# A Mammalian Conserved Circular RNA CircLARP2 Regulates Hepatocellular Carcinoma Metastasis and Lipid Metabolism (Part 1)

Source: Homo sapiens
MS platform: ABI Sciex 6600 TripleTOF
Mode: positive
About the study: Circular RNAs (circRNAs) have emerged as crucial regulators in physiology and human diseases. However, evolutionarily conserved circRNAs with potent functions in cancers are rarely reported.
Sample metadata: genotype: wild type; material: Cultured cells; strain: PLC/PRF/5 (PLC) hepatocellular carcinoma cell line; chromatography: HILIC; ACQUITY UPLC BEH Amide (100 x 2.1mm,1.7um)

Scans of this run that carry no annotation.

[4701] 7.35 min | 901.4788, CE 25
|m/z|I (%)|
|-----|-----|
|268.979|3|
|286.990|100|
|305.000|5|
|483.188|4|
|571.173|3|
|575.503|4|
|739.422|2|
|781.407|4|
|901.474|71|

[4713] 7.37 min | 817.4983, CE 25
|m/z|I (%)|
|-----|-----|
|120.966|26|
|184.073|33|
|185.076|4|
|195.002|5|
|313.273|40|
|385.272|19|
|407.254|36|
|433.232|38|
|505.231|100|
|817.489|27|

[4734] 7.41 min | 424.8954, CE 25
|m/z|I (%)|
|-----|-----|
|85.101|3|
|89.060|3|
|90.977|55|
|95.086|5|
|96.922|3|
|113.060|4|
|158.964|3|
|220.934|100|
|288.921|74|
|356.845|3|

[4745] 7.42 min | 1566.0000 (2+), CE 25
|m/z|I (%)|
|-----|-----|
|86.097|16|
|308.196|17|
|421.280|18|
|605.406|14|
|676.438|26|
|747.480|22|
|846.544|22|
|847.544|15|
|959.621|16|
|1565.984|100|

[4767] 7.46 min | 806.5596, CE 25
|m/z|I (%)|
|-----|-----|
|86.097|4|
|184.073|100|
|788.558|4|

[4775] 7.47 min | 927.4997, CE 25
|m/z|I (%)|
|-----|-----|
|268.979|3|
|286.989|100|
|305.001|4|
|483.188|3|
|525.189|3|
|543.182|2|
|571.166|5|
|807.422|12|
|927.494|74|

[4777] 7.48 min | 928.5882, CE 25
|m/z|I (%)|
|-----|-----|
|81.070|3|
|95.086|4|
|286.990|100|
|287.993|14|
|304.999|5|
|337.273|3|
|339.289|20|
|572.178|3|
|623.502|57|
|808.426|14|

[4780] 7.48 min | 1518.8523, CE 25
|m/z|I (%)|
|-----|-----|
|126.055|16|
|138.054|14|
|144.065|18|
|186.076|67|
|204.086|100|
|264.268|50|
|274.091|11|
|366.139|88|
|520.507|41|
|682.561|12|

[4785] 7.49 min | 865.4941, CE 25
|m/z|I (%)|
|-----|-----|
|124.937|1|
|142.948|1|
|176.992|1|
|184.073|1|
|373.212|1|
|463.219|6|
|481.229|4|
|509.203|10|
|527.214|6|
|865.494|100|

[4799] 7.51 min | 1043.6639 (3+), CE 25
|m/z|I (%)|
|-----|-----|
|86.097|58|
|141.102|88|
|169.097|88|
|379.235|61|
|492.319|89|
|605.399|100|
|676.443|65|
|1029.140|76|
|1029.644|63|
|1043.651|57|

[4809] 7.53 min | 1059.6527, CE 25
|m/z|I (%)|
|-----|-----|
|370.944|1|
|509.203|1|
|568.185|1|
|856.573|6|
|865.492|2|
|1059.653|100|

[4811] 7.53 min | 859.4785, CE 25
|m/z|I (%)|
|-----|-----|
|184.073|3|
|214.233|2|
|367.194|12|
|457.201|6|
|475.213|25|
|503.186|100|
|521.202|8|
|618.456|2|
|801.518|3|
|859.476|17|

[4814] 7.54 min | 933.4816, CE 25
|m/z|I (%)|
|-----|-----|
|463.218|5|
|481.231|2|
|509.203|15|
|527.214|2|
|865.494|100|

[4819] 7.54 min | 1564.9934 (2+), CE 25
|m/z|I (%)|
|-----|-----|
|421.280|67|
|492.318|41|
|534.363|43|
|605.401|77|
|676.439|85|
|747.478|69|
|846.544|90|
|847.542|38|
|959.627|38|
|1564.983|100|

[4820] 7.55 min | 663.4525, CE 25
|m/z|I (%)|
|-----|-----|
|86.097|3|
|184.073|100|
|185.076|16|
|439.202|6|
|495.265|28|
|551.327|22|
|607.390|14|

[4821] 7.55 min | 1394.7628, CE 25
|m/z|I (%)|
|-----|-----|
|261.028|13|
|279.038|18|
|321.049|6|
|464.107|24|
|542.299|34|
|900.572|12|
|1037.619|6|
|1087.684|100|
|1103.657|46|
|1394.760|10|

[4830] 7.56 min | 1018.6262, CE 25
|m/z|I (%)|
|-----|-----|
|856.573|10|
|1018.626|100|

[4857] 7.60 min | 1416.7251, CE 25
|m/z|I (%)|
|-----|-----|
|283.010|34|
|343.031|36|
|352.037|22|
|574.105|24|
|922.549|58|
|1087.684|100|
|1088.685|27|
|1125.627|28|
|1213.646|46|
|1416.731|53|

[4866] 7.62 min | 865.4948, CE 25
|m/z|I (%)|
|-----|-----|
|184.073|9|
|286.989|3|
|463.219|22|
|481.228|2|
|509.203|72|
|527.213|3|
|865.493|100|

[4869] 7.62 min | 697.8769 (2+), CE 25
|m/z|I (%)|
|-----|-----|
|204.086|20|
|264.268|100|
|441.784|22|
|514.458|37|
|520.508|19|
|543.323|90|
|543.825|39|
|552.328|45|
|552.829|24|
|638.450|45|

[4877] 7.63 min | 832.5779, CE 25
|m/z|I (%)|
|-----|-----|
|86.097|4|
|184.073|100|
|236.237|2|
|264.267|2|
|490.461|3|
|649.511|3|
|773.507|2|
|814.568|3|
|832.588|3|

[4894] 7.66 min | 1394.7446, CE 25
|m/z|I (%)|
|-----|-----|
|261.028|23|
|279.038|32|
|321.049|10|
|464.106|44|
|542.299|58|
|900.570|22|
|1037.616|10|
|1087.684|31|
|1103.656|100|
|1394.750|12|

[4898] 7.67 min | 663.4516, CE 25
|m/z|I (%)|
|-----|-----|
|86.097|2|
|184.073|100|
|185.076|12|
|439.202|9|
|495.265|47|
|551.327|35|
|607.390|21|

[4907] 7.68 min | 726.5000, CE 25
|m/z|I (%)|
|-----|-----|
|86.097|3|
|184.073|100|
|726.504|7|

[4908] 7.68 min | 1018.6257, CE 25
|m/z|I (%)|
|-----|-----|
|856.573|11|
|1018.626|100|

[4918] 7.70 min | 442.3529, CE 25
|m/z|I (%)|
|-----|-----|
|90.977|1|
|91.055|13|
|245.200|1|
|350.290|11|
|442.353|100|

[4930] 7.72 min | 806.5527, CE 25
|m/z|I (%)|
|-----|-----|
|86.097|4|
|184.073|100|
|185.076|3|
|222.088|3|

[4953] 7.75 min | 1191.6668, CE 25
|m/z|I (%)|
|-----|-----|
|261.028|22|
|279.038|33|
|321.047|8|
|380.246|7|
|542.299|43|
|722.552|3|
|884.604|100|
|900.576|26|
|1147.715|4|
|1191.665|63|

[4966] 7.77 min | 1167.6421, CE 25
|m/z|I (%)|
|-----|-----|
|86.097|3|
|104.107|6|
|514.457|4|
|550.173|4|
|638.448|5|
|697.522|4|
|722.552|2|
|884.602|12|
|1087.683|100|

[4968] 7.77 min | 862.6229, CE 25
|m/z|I (%)|
|-----|-----|
|86.097|8|
|184.073|37|
|252.267|9|
|264.268|100|
|282.279|10|
|450.297|5|
|502.496|11|
|520.508|42|
|816.492|7|
|844.613|7|

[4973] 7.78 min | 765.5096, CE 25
|m/z|I (%)|
|-----|-----|
|86.097|17|
|104.107|4|
|146.981|9|
|184.073|19|
|274.029|5|
|292.040|8|
|484.449|5|
|514.459|79|
|638.450|100|
|697.524|93|

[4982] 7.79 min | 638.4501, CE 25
|m/z|I (%)|
|-----|-----|
|146.981|18|
|474.466|3|
|492.477|2|
|514.458|100|
|638.450|56|

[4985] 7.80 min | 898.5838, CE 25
|m/z|I (%)|
|-----|-----|
|86.097|1|
|104.107|2|
|184.073|2|
|514.462|1|
|638.457|1|
|697.524|1|
|715.532|1|
|736.531|1|
|784.484|1|
|898.584|100|

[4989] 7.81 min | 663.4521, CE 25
|m/z|I (%)|
|-----|-----|
|81.070|3|
|184.073|95|
|185.076|15|
|383.140|2|
|439.202|20|
|495.265|100|
|539.443|5|
|551.327|73|
|607.390|47|

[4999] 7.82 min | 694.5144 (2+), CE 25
|m/z|I (%)|
|-----|-----|
|86.096|15|
|184.073|16|
|448.781|15|
|474.466|35|
|492.477|36|
|664.979|29|
|665.480|20|
|694.516|100|
|837.481|51|
|838.484|15|

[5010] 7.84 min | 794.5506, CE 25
|m/z|I (%)|
|-----|-----|
|86.097|6|
|104.107|3|
|184.073|100|
|222.088|6|
|354.130|3|
|495.441|2|
|550.351|2|
|735.447|2|

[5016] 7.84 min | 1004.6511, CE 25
|m/z|I (%)|
|-----|-----|
|85.029|3|
|250.252|9|
|256.263|3|
|262.252|100|
|280.263|10|
|500.482|16|
|502.497|7|
|518.492|24|
|842.597|3|
|1004.648|21|

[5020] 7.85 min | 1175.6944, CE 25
|m/z|I (%)|
|-----|-----|
|86.097|3|
|104.107|5|
|514.458|4|
|638.450|4|
|697.522|2|
|722.553|3|
|884.605|100|
|1131.707|3|
|1175.701|16|

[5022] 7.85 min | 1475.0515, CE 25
|m/z|I (%)|
|-----|-----|
|86.097|27|
|146.981|18|
|198.089|6|
|514.458|73|
|617.452|50|
|638.450|100|
|697.524|95|
|741.445|34|
|800.518|60|
|1475.053|5|

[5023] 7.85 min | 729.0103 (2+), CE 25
|m/z|I (%)|
|-----|-----|
|86.097|2|
|184.073|100|
|185.076|4|

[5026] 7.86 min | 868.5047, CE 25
|m/z|I (%)|
|-----|-----|
|86.097|20|
|104.107|3|
|146.981|25|
|184.073|19|
|339.288|3|
|595.470|11|
|617.452|100|
|741.445|62|
|800.518|85|
|822.429|3|

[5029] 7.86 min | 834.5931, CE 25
|m/z|I (%)|
|-----|-----|
|86.097|8|
|184.073|100|
|236.237|38|
|264.268|61|
|474.466|11|
|492.476|43|
|515.462|9|
|639.454|12|
|698.528|11|
|816.582|12|

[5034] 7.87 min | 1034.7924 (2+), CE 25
|m/z|I (%)|
|-----|-----|
|86.097|23|
|104.107|13|
|184.073|11|
|514.459|51|
|515.463|17|
|638.450|83|
|639.454|29|
|696.499|11|
|697.524|100|
|698.528|40|

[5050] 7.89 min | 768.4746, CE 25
|m/z|I (%)|
|-----|-----|
|86.097|14|
|146.981|48|
|184.073|14|
|185.076|2|
|413.204|3|
|495.440|20|
|517.421|37|
|641.414|47|
|644.471|3|
|700.487|100|

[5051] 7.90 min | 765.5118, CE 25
|m/z|I (%)|
|-----|-----|
|86.097|20|
|104.107|4|
|146.982|15|
|184.073|18|
|274.029|5|
|292.040|9|
|484.447|4|
|514.458|80|
|638.450|100|
|697.524|82|

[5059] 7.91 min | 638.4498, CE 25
|m/z|I (%)|
|-----|-----|
|146.981|17|
|184.073|2|
|474.466|3|
|492.477|2|
|514.458|100|
|638.450|57|

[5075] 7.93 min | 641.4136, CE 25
|m/z|I (%)|
|-----|-----|
|95.086|3|
|109.101|2|
|146.981|100|
|211.205|5|
|413.206|3|
|495.440|35|
|517.421|55|
|641.413|25|

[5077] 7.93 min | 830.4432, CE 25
|m/z|I (%)|
|-----|-----|
|146.981|33|
|184.073|81|
|450.297|44|
|495.440|28|
|517.421|26|
|641.414|30|
|700.487|52|
|716.452|34|
|762.458|100|
|830.435|38|

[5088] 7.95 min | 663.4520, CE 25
|m/z|I (%)|
|-----|-----|
|184.073|36|
|185.077|7|
|439.202|20|
|495.265|100|
|551.327|72|
|607.390|43|
|663.455|11|

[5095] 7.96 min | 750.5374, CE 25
|m/z|I (%)|
|-----|-----|
|86.097|5|
|146.981|4|
|184.073|100|
|567.437|7|
|691.430|3|

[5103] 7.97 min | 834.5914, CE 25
|m/z|I (%)|
|-----|-----|
|86.097|9|
|146.982|6|
|184.073|100|
|236.237|44|
|264.268|48|
|282.279|5|
|340.035|5|
|474.467|12|
|492.477|39|
|816.582|9|

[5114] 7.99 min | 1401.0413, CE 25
|m/z|I (%)|
|-----|-----|
|86.097|24|
|146.981|30|
|495.439|10|
|517.422|22|
|540.474|83|
|641.414|27|
|664.466|88|
|700.487|64|
|723.539|100|
|1401.038|8|

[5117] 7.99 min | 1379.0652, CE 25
|m/z|I (%)|
|-----|-----|
|86.097|5|
|146.981|5|
|184.073|100|
|517.422|3|
|518.424|2|
|641.414|3|
|642.417|3|
|678.505|9|
|700.487|6|
|701.495|4|

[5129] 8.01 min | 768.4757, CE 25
|m/z|I (%)|
|-----|-----|
|86.097|10|
|146.981|32|
|184.073|100|
|185.076|22|
|186.077|9|
|495.440|9|
|517.422|17|
|641.414|19|
|644.472|32|
|700.487|42|

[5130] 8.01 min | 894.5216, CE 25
|m/z|I (%)|
|-----|-----|
|86.097|17|
|104.107|3|
|146.981|24|
|184.072|4|
|283.018|5|
|621.485|8|
|643.468|100|
|767.460|59|
|826.534|80|
|894.513|3|

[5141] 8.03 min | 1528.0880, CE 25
|m/z|I (%)|
|-----|-----|
|540.474|99|
|541.478|64|
|643.468|55|
|644.472|47|
|664.466|100|
|665.470|73|
|723.539|98|
|724.543|76|
|826.534|50|
|827.537|58|

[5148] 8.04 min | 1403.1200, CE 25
|m/z|I (%)|
|-----|-----|
|86.097|4|
|184.073|100|
|185.076|7|
|701.567|5|
|702.566|4|

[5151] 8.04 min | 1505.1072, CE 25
|m/z|I (%)|
|-----|-----|
|86.097|5|
|104.107|3|
|146.981|2|
|184.073|100|
|701.567|4|
|804.552|9|

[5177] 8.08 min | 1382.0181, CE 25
|m/z|I (%)|
|-----|-----|
|86.097|4|
|184.073|100|
|678.506|12|
|704.521|12|
|1089.699|7|
|1090.703|34|

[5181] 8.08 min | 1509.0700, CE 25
|m/z|I (%)|
|-----|-----|
|86.097|5|
|184.073|100|
|185.076|6|
|198.088|2|
|704.521|7|
|705.525|6|
|804.552|6|
|805.556|7|
|1509.069|3|

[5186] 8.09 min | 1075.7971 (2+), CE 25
|m/z|I (%)|
|-----|-----|
|86.097|33|
|450.296|20|
|476.313|24|
|540.474|59|
|664.466|81|
|665.469|28|
|723.538|100|
|723.998|19|
|724.541|41|
|726.502|33|

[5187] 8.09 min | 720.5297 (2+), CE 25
|m/z|I (%)|
|-----|-----|
|86.097|6|
|184.073|100|
|185.076|14|
|461.788|4|
|500.482|9|
|518.492|8|
|690.995|6|
|691.497|5|
|720.533|29|
|863.496|12|

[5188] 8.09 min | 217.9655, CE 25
|m/z|I (%)|
|-----|-----|
|112.047|33|
|137.095|21|
|155.070|39|
|156.074|91|
|159.064|28|
|173.080|41|
|174.084|100|
|183.101|29|
|201.076|25|
|201.112|94|

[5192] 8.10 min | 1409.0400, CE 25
|m/z|I (%)|
|-----|-----|
|86.097|3|
|184.073|100|
|185.076|7|
|704.521|14|
|705.524|14|
|1409.037|5|

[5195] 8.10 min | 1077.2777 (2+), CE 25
|m/z|I (%)|
|-----|-----|
|86.097|28|
|146.981|40|
|540.474|48|
|543.437|39|
|664.466|61|
|667.429|42|
|723.539|71|
|724.543|35|
|726.503|100|
|727.505|44|

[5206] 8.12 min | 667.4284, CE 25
|m/z|I (%)|
|-----|-----|
|95.086|3|
|146.981|100|
|211.205|2|
|439.221|2|
|521.455|33|
|543.437|74|
|667.429|29|

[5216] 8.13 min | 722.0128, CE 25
|m/z|I (%)|
|-----|-----|
|86.097|14|
|184.073|100|
|185.076|12|
|186.077|5|
|450.296|9|
|476.313|13|
|500.481|6|
|521.457|7|
|607.911|5|
|722.012|16|

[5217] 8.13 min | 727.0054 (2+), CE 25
|m/z|I (%)|
|-----|-----|
|86.097|28|
|146.981|100|
|147.985|3|
|184.073|5|
|521.455|23|
|522.459|17|
|543.437|60|
|544.440|50|
|667.429|43|
|668.433|47|

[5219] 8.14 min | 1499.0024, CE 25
|m/z|I (%)|
|-----|-----|
|86.097|32|
|146.981|56|
|184.073|58|
|521.456|18|
|543.437|50|
|544.441|22|
|667.430|47|
|668.433|28|
|726.503|100|
|727.506|73|

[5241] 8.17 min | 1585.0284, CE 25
|m/z|I (%)|
|-----|-----|
|86.097|17|
|146.981|45|
|184.073|23|
|521.455|17|
|543.437|50|
|544.441|5|
|667.429|47|
|668.433|4|
|726.502|100|
|727.505|8|

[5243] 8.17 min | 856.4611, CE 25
|m/z|I (%)|
|-----|-----|
|120.966|15|
|184.073|75|
|207.998|100|
|543.439|12|
|649.518|14|
|671.500|39|
|726.503|18|
|742.468|13|
|788.473|34|
|856.459|20|

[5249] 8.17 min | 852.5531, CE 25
|m/z|I (%)|
|-----|-----|
|86.097|8|
|95.086|5|
|146.981|9|
|184.073|83|
|185.077|5|
|265.252|4|
|575.502|100|
|669.483|24|
|765.442|8|
|793.476|9|

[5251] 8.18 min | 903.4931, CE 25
|m/z|I (%)|
|-----|-----|
|268.979|3|
|286.989|100|
|305.000|5|
|485.203|3|
|626.521|4|
|720.501|2|
|903.493|74|

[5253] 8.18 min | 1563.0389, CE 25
|m/z|I (%)|
|-----|-----|
|86.097|7|
|146.982|10|
|184.073|100|
|543.437|5|
|544.441|4|
|667.430|5|
|668.433|4|
|704.521|20|
|726.503|9|
|727.506|10|

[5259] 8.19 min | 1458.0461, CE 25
|m/z|I (%)|
|-----|-----|
|86.097|4|
|184.073|100|
|198.089|2|
|704.521|11|
|754.536|11|
|1458.051|4|

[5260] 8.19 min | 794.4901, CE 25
|m/z|I (%)|
|-----|-----|
|86.097|8|
|146.981|13|
|184.073|100|
|185.076|11|
|186.078|3|
|222.089|4|
|521.455|6|
|543.437|14|
|667.430|15|
|726.503|29|

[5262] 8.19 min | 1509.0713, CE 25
|m/z|I (%)|
|-----|-----|
|86.097|5|
|184.073|100|
|185.076|6|
|704.521|4|
|705.523|4|
|754.536|3|
|755.536|3|
|804.554|4|
|805.556|4|
|1509.069|2|

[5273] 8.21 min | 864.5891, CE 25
|m/z|I (%)|
|-----|-----|
|86.097|6|
|125.000|2|
|184.073|100|
|301.000|4|
|476.314|2|
|522.528|3|
|864.595|3|

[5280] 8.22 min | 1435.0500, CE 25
|m/z|I (%)|
|-----|-----|
|86.097|3|
|184.073|100|
|185.076|7|
|704.521|6|
|705.525|6|
|730.537|6|
|731.540|6|
|1435.055|4|

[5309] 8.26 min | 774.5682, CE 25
|m/z|I (%)|
|-----|-----|
|86.097|4|
|184.073|100|
|591.496|5|
|715.482|2|
|774.562|8|

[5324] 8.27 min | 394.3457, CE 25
|m/z|I (%)|
|-----|-----|
|394.346|100|

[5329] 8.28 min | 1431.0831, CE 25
|m/z|I (%)|
|-----|-----|
|86.097|4|
|184.073|100|
|701.558|5|
|730.537|8|
|1431.084|3|

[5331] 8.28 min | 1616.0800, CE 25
|m/z|I (%)|
|-----|-----|
|86.097|3|
|184.073|100|
|185.076|6|
|730.536|12|
|731.540|9|

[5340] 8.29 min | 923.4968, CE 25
|m/z|I (%)|
|-----|-----|
|298.991|26|
|316.994|5|
|339.289|21|
|343.194|36|
|361.273|4|
|399.220|6|
|475.212|16|
|479.187|8|
|779.452|4|
|923.495|100|

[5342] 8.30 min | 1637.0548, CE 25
|m/z|I (%)|
|-----|-----|
|86.097|13|
|146.981|40|
|184.073|8|
|439.221|2|
|476.312|4|
|547.471|17|
|569.452|56|
|693.445|47|
|752.518|100|

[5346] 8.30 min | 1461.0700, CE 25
|m/z|I (%)|
|-----|-----|
|86.097|3|
|184.073|100|
|185.076|7|
|730.537|13|
|731.540|13|
|1461.068|4|

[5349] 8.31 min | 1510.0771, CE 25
|m/z|I (%)|
|-----|-----|
|86.097|3|
|184.073|100|
|730.537|11|
|780.552|11|
|1510.081|3|

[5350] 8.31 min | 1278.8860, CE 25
|m/z|I (%)|
|-----|-----|
|81.070|2|
|95.086|3|
|119.085|2|
|121.101|2|
|203.179|3|
|339.289|25|
|394.346|100|
|625.517|67|

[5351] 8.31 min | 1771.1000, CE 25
|m/z|I (%)|
|-----|-----|
|81.070|7|
|91.055|6|
|95.086|9|
|119.085|6|
|203.179|8|
|265.252|6|
|339.289|61|
|340.292|17|
|625.517|100|
|626.521|77|

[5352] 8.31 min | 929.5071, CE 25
|m/z|I (%)|
|-----|-----|
|268.980|2|
|286.989|100|
|305.000|4|
|463.218|2|
|485.203|3|
|647.255|2|
|652.537|2|
|929.510|77|

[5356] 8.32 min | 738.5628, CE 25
|m/z|I (%)|
|-----|-----|
|86.097|3|
|184.073|100|
|597.484|2|
|738.554|9|

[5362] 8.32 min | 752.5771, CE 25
|m/z|I (%)|
|-----|-----|
|86.097|31|
|146.981|99|
|184.073|64|
|237.221|3|
|439.221|6|
|547.471|34|
|569.453|100|
|693.445|62|

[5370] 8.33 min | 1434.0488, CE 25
|m/z|I (%)|
|-----|-----|
|86.097|3|
|184.073|100|
|704.521|13|
|730.536|13|
|1434.050|5|

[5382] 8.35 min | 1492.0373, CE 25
|m/z|I (%)|
|-----|-----|
|86.097|4|
|184.073|100|
|730.537|20|
|762.542|3|

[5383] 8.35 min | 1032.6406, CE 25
|m/z|I (%)|
|-----|-----|
|870.589|10|
|1032.641|100|

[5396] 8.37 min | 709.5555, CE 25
|m/z|I (%)|
|-----|-----|
|86.097|3|
|162.955|9|
|184.073|100|
|185.076|16|
|709.556|8|

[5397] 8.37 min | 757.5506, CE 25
|m/z|I (%)|
|-----|-----|
|86.097|4|
|120.966|3|
|184.073|100|
|185.076|21|
|186.077|9|
|207.998|21|
|550.490|4|
|574.487|3|

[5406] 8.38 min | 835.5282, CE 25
|m/z|I (%)|
|-----|-----|
|81.070|5|
|83.086|3|
|86.097|5|
|95.086|6|
|109.101|3|
|184.073|100|
|185.076|12|
|575.502|36|
|649.518|4|
|650.521|46|

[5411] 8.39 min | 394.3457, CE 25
|m/z|I (%)|
|-----|-----|
|394.346|100|

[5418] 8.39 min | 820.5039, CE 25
|m/z|I (%)|
|-----|-----|
|86.097|17|
|146.981|43|
|184.073|37|
|476.311|3|
|538.183|3|
|547.471|17|
|569.452|61|
|693.445|50|
|752.518|100|
|761.443|6|

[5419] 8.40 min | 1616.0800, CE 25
|m/z|I (%)|
|-----|-----|
|86.097|11|
|146.982|10|
|184.073|100|
|185.076|6|
|569.452|8|
|693.445|5|
|730.536|12|
|731.541|9|
|752.518|11|
|753.529|4|

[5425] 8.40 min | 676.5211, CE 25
|m/z|I (%)|
|-----|-----|
|86.097|2|
|184.073|100|
|185.076|3|
|676.529|5|

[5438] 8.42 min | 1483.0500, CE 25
|m/z|I (%)|
|-----|-----|
|86.097|30|
|146.981|66|
|547.471|17|
|569.453|67|
|570.456|49|
|693.445|50|
|694.449|40|
|752.518|100|
|753.521|98|
|1483.052|13|

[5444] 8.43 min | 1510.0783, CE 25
|m/z|I (%)|
|-----|-----|
|86.097|6|
|146.981|2|
|184.073|100|
|198.088|3|
|476.313|2|
|730.536|10|
|780.551|11|
|1510.077|3|

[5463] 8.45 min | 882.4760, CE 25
|m/z|I (%)|
|-----|-----|
|86.097|24|
|146.981|29|
|184.073|100|
|476.313|35|
|547.471|23|
|569.453|38|
|693.445|31|
|752.519|46|
|768.483|33|
|814.490|94|

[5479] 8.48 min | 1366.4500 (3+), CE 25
|m/z|I (%)|
|-----|-----|
|169.133|17|
|184.073|27|
|349.186|27|
|377.181|70|
|378.183|12|
|432.223|100|
|433.226|24|
|508.221|72|
|509.224|16|
|704.343|18|

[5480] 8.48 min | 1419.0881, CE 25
|m/z|I (%)|
|-----|-----|
|86.097|3|
|184.073|100|
|689.557|6|
|730.536|9|
|1419.088|2|

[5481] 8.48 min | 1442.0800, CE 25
|m/z|I (%)|
|-----|-----|
|86.097|39|
|146.981|47|
|528.474|81|
|529.477|56|
|652.466|100|
|653.470|80|
|711.540|91|
|712.543|82|
|752.518|58|
|753.521|58|

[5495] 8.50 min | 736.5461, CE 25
|m/z|I (%)|
|-----|-----|
|86.097|3|
|184.073|100|
|551.494|3|

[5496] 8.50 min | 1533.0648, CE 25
|m/z|I (%)|
|-----|-----|
|86.097|87|
|146.981|100|
|184.073|80|
|569.453|52|
|619.467|56|
|652.466|48|
|752.518|64|
|753.522|57|
|802.533|50|
|803.537|47|

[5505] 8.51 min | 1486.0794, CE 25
|m/z|I (%)|
|-----|-----|
|86.097|5|
|184.073|100|
|198.088|2|
|730.536|11|
|756.552|12|
|1486.078|4|

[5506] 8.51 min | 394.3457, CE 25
|m/z|I (%)|
|-----|-----|
|355.251|1|
|364.257|1|
|394.347|100|

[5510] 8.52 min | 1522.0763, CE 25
|m/z|I (%)|
|-----|-----|
|86.097|8|
|146.981|4|
|184.073|100|
|528.474|5|
|652.466|6|
|711.541|5|
|712.543|3|
|730.537|10|
|792.552|10|
|1522.080|3|

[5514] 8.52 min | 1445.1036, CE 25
|m/z|I (%)|
|-----|-----|
|86.097|4|
|104.107|2|
|184.073|100|
|689.558|5|
|756.552|9|
|1445.095|3|

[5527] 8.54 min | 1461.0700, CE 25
|m/z|I (%)|
|-----|-----|
|86.097|5|
|184.073|100|
|185.076|7|
|198.088|2|
|652.467|2|
|704.522|2|
|730.537|9|
|731.540|8|
|756.551|2|
|1461.071|5|

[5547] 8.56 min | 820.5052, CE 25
|m/z|I (%)|
|-----|-----|
|86.097|6|
|125.000|2|
|146.982|5|
|184.073|100|
|185.077|21|
|186.077|8|
|569.453|7|
|693.444|5|
|752.518|11|

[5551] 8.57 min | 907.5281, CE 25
|m/z|I (%)|
|-----|-----|
|86.097|4|
|184.073|75|
|185.076|7|
|265.008|3|
|283.018|100|
|341.304|5|
|602.521|11|
|625.517|10|
|647.499|29|
|907.524|25|

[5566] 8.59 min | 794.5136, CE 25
|m/z|I (%)|
|-----|-----|
|86.097|9|
|162.955|16|
|184.073|100|
|185.077|18|
|186.077|7|
|726.502|3|
|735.435|15|
|794.518|11|
